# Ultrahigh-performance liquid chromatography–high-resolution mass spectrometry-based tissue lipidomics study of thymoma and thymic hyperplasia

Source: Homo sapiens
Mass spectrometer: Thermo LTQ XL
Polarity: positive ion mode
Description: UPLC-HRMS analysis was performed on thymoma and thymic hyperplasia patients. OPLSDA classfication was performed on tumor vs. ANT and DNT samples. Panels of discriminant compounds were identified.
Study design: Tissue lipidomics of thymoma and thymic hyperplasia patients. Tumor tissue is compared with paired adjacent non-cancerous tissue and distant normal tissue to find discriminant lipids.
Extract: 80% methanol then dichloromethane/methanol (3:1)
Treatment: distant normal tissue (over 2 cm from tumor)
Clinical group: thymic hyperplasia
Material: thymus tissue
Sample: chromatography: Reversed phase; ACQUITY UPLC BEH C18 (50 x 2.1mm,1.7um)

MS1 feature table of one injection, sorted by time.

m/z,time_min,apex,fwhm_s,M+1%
789.668,1.24,4.4e3,9,-
410.310,1.24,3.6e3,10,-
857.597,1.24,2.9e3,10,-
589.565,1.25,7.1e3,9,43
350.254,1.25,6.3e3,14,-
491.339,1.25,5.2e3,5,-
320.316,1.25,5.1e3,6,-
572.440,1.25,4.3e3,13,-
413.381,1.25,4.2e3,14,-
247.233,1.25,3.1e3,7,-
241.529,1.25,2.7e3,13,-
296.295,1.27,3.6e4,9,-
308.295,1.27,1.2e4,7,27
384.337,1.27,1.1e4,13,27
200.166,1.27,7.0e3,15,-
282.257,1.27,5.5e3,13,-
445.366,1.28,8.6e3,9,-
384.365,1.28,7.1e3,10,-
122.125,1.28,6.0e3,52,-
832.632,1.28,4.9e3,4,-
384.323,1.28,4.2e3,13,-
461.361,1.28,4.2e3,8,-
835.584,1.28,3.9e3,7,-
858.101,1.28,3.8e3,11,-
744.507,1.28,3.3e3,11,-
563.068,1.28,2.8e3,10,-
631.609,1.30,7.8e3,7,35
628.192,1.30,7.2e3,6,-
384.374,1.30,4.8e3,9,-
813.572,1.30,4.6e3,12,66
236.113,1.30,4.0e3,29,-
788.606,1.30,3.7e3,7,-
178.037,1.30,3.3e3,9,-
213.005,1.30,3.0e3,45,-
186.149,1.30,2.6e3,18,-
394.367,1.32,2.2e4,9,15
791.557,1.32,4.7e3,8,110
876.661,1.32,3.4e3,8,-
130.122,1.32,3.0e3,18,-
615.581,1.32,2.7e3,11,-
356.279,1.33,1.1e4,8,-
610.461,1.33,6.2e3,14,42
769.544,1.33,4.5e3,9,-
474.312,1.33,3.9e3,8,-
744.582,1.33,3.7e3,7,-
192.138,1.33,3.0e3,20,-
334.310,1.35,1.1e4,9,-
286.253,1.35,4.0e3,8,-
426.467,1.37,2.2e4,5,20
467.456,1.37,7.2e3,6,-
469.284,1.37,3.8e3,10,-
950.635,1.37,3.2e3,11,-
502.343,1.37,2.8e3,5,-
725.518,1.39,8.0e3,9,80
747.532,1.39,7.6e3,7,78
446.374,1.39,5.6e3,15,44
770.046,1.39,5.4e3,7,-
700.556,1.39,5.3e3,5,-
475.330,1.39,3.3e3,7,-
409.330,1.40,4.1e3,6,-
703.505,1.42,8.2e3,8,84
178.037,1.42,4.3e3,27,-
725.530,1.42,3.9e3,9,-
368.425,1.46,1.7e4,9,21
716.399,1.46,9.4e3,8,50
744.430,1.46,7.8e3,8,56
152.071,1.46,4.0e3,9,-
429.418,1.46,3.5e3,18,-
681.493,1.48,9.4e3,9,85
457.436,1.48,7.1e3,15,33
161.071,1.48,3.1e3,20,-
659.480,1.49,1.1e4,7,70
242.175,1.49,6.6e3,54,-
324.217,1.49,4.0e3,11,-
151.061,1.49,3.0e3,46,-
452.383,1.49,2.7e3,11,-
324.326,1.51,1.4e4,8,14
460.268,1.51,7.0e3,18,22
144.982,1.51,3.3e3,16,-
637.467,1.53,7.9e3,9,92
429.376,1.53,3.5e3,11,-
410.399,1.53,2.8e3,13,-
615.454,1.55,7.1e3,9,55
500.466,1.55,5.7e3,9,29
621.628,1.57,1.1e4,5,41
549.408,1.57,8.8e3,8,51
512.392,1.57,3.3e3,5,-
534.242,1.57,3.1e3,10,-
508.435,1.57,3.1e3,11,-
460.320,1.59,6.5e3,8,-
401.341,1.59,6.4e3,6,43
447.325,1.59,6.3e3,9,-
368.247,1.59,5.8e3,9,-
306.277,1.59,4.1e3,5,-
473.315,1.59,4.1e3,6,-
550.439,1.59,4.0e3,6,-
338.330,1.59,4.0e3,27,-
124.039,1.59,3.3e3,8,-
387.267,1.59,3.3e3,8,-
446.378,1.59,3.0e3,8,-
301.322,1.60,2.1e4,6,12
368.352,1.60,4.5e3,6,-
105.042,1.60,3.3e3,9,-
332.292,1.62,1.0e4,6,-
426.393,1.62,5.2e3,10,42
486.335,1.62,5.1e3,16,35
286.927,1.62,4.0e3,61,-
394.262,1.64,9.2e3,13,24
340.394,1.64,8.0e3,8,27
429.367,1.64,3.5e3,16,-
638.336,1.64,3.1e3,11,63
472.393,1.64,2.8e3,18,-
392.287,1.66,3.4e4,17,-
647.644,1.66,1.7e4,18,53
571.427,1.66,5.7e3,10,63
200.165,1.66,4.8e3,11,-
666.367,1.66,3.4e3,6,-
560.257,1.66,3.0e3,9,-
413.265,1.67,5.5e3,18,-
549.416,1.67,4.1e3,11,68
256.228,1.67,3.0e3,14,-
355.368,1.69,1.3e4,25,-
193.974,1.71,3.6e3,19,-
1080.795,1.71,2.8e3,10,-
288.269,1.73,9.5e3,7,-
100.112,1.73,8.1e3,36,-
382.440,1.73,6.0e3,9,22
152.070,1.73,5.3e3,23,-
527.401,1.73,4.9e3,10,64
146.117,1.73,3.4e3,36,-
344.228,1.73,2.7e3,42,-
645.628,1.75,1.4e4,5,32
490.424,1.75,4.1e3,11,-
393.291,1.75,3.4e3,15,-
1036.770,1.75,2.7e3,12,-
336.312,1.76,6.5e3,6,18
326.342,1.78,3.2e4,9,17
122.096,1.78,1.9e4,191,-
505.388,1.78,5.8e3,7,38
200.168,1.78,5.1e3,14,-
992.743,1.78,3.3e3,7,65
443.267,1.78,3.3e3,8,-
371.316,1.78,2.8e3,12,-
429.278,1.80,3.6e3,9,-
356.371,1.82,2.7e3,24,-
948.718,1.86,4.7e3,8,44
191.086,1.86,4.5e3,25,-
483.376,1.86,3.9e3,10,-
429.360,1.87,3.2e3,16,-
518.172,1.89,4.8e3,9,-
396.455,1.89,3.5e3,12,-
429.418,1.89,2.9e3,19,-
104.070,1.91,8.2e3,44,-
172.064,1.91,3.8e3,11,-
407.385,1.93,1.1e4,7,-
171.992,1.93,9.3e3,95,-
904.691,1.93,4.3e3,8,70
200.170,1.93,4.2e3,12,-
546.519,1.93,3.2e3,7,-
429.352,1.93,3.1e3,17,-
434.305,1.95,1.8e4,7,28
265.008,1.95,1.5e4,138,-
212.149,1.95,3.9e3,74,-
429.419,1.95,3.0e3,10,-
184.073,1.97,7.1e3,45,-
198.295,1.97,6.2e3,17,-
860.664,1.97,6.1e3,10,54
433.296,1.97,2.9e3,8,-
179.064,1.97,2.6e3,10,-
490.343,1.98,8.5e3,8,32
473.317,1.98,3.4e3,6,-
934.639,2.00,1.9e4,9,63
518.375,2.00,1.7e4,9,29
962.669,2.00,9.8e3,9,59
194.117,2.00,4.5e3,20,-
287.074,2.00,3.1e3,30,-
334.908,2.00,2.7e3,16,-
237.112,2.02,4.7e3,27,-
521.116,2.02,2.6e3,6,-
566.175,2.04,4.8e3,8,51
110.008,2.04,3.2e3,26,-
431.178,2.04,2.7e3,6,-
130.159,2.06,3.4e4,283,5
816.638,2.06,5.2e3,10,43
422.398,2.06,4.8e3,19,-
151.035,2.08,2.1e4,160,-
436.414,2.11,2.6e4,8,24
134.987,2.11,9.6e3,142,-
772.612,2.13,6.3e3,9,42
200.166,2.13,5.0e3,28,-
495.486,2.17,3.0e3,7,-
338.335,2.19,2.7e3,11,-
728.585,2.21,4.9e3,8,47
586.466,2.21,3.3e3,10,-
340.357,2.23,1.0e4,10,18
338.323,2.23,2.7e3,16,-
338.329,2.25,3.7e3,19,-
371.399,2.25,3.4e3,10,-
192.138,2.28,2.9e3,40,-
324.217,2.30,6.4e3,43,-
